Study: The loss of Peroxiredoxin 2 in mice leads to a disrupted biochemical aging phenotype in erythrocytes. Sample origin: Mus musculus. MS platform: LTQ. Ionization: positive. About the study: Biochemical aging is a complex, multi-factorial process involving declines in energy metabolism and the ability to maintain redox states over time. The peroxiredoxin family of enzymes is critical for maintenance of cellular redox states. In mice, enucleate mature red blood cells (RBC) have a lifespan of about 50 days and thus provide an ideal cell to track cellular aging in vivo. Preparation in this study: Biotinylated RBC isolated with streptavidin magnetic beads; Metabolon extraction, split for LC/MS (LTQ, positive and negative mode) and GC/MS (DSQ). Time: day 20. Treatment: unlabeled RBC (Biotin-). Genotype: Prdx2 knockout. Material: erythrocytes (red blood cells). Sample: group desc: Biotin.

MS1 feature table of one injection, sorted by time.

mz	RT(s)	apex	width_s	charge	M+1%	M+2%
567.4	158	2.0e4	2	-	-	-
622.2	158	2.0e4	2	-	-	-
616.8	158	1.9e4	1	-	-	-
618.8	158	1.9e4	2	1	13	-
456.3	158	1.6e4	3	-	-	-
435.2	158	1.4e4	2	1	36	-
617.9	158	1.3e4	2	-	-	-
399.3	158	1.3e4	3	-	-	-
400.1	158	1.2e4	3	-	-	-
601.6	158	1.1e4	3	-	-	-
482.6	158	9.8e3	3	-	-	-
427.9	158	9.5e3	3	-	-	-
689.7	158	9.5e3	2	-	-	-
311.1	158	9.1e3	6	-	-	-
642.7	158	8.9e3	2	-	-	-
216.1	158	2.1e4	16	-	-	-
453.7	158	1.7e4	2	-	-	-
604.9	158	1.5e4	2	-	-	-
315.0	158	1.4e4	3	-	-	-
301.0	158	1.3e4	5	-	-	-
580.6	158	1.3e4	1	-	-	-
427.2	158	1.1e4	3	-	-	-
598.2	158	1.0e4	3	-	-	-
599.2	158	8.3e3	4	-	-	-
458.2	159	3.1e4	3	1	37	-
183.1	159	2.4e4	30	-	-	-
397.1	159	2.1e4	30	-	-	-
805.5	159	1.1e4	5	-	-	-
271.1	159	1.1e4	23	-	-	-
285.2	159	1.0e4	9	-	-	-
765.1	159	8.6e3	2	-	-	-
410.5	159	2.4e4	7	-	-	-
300.1	159	1.3e4	3	-	-	-
220.1	159	1.5e4	6	-	-	-
236.1	159	1.0e4	5	-	-	-
304.1	159	9.8e3	6	-	-	-
140.2	159	9.3e3	3	-	-	-
237.1	159	9.0e3	5	-	-	-
175.0	160	2.5e4	6	-	-	-
182.1	160	2.4e4	6	-	-	-
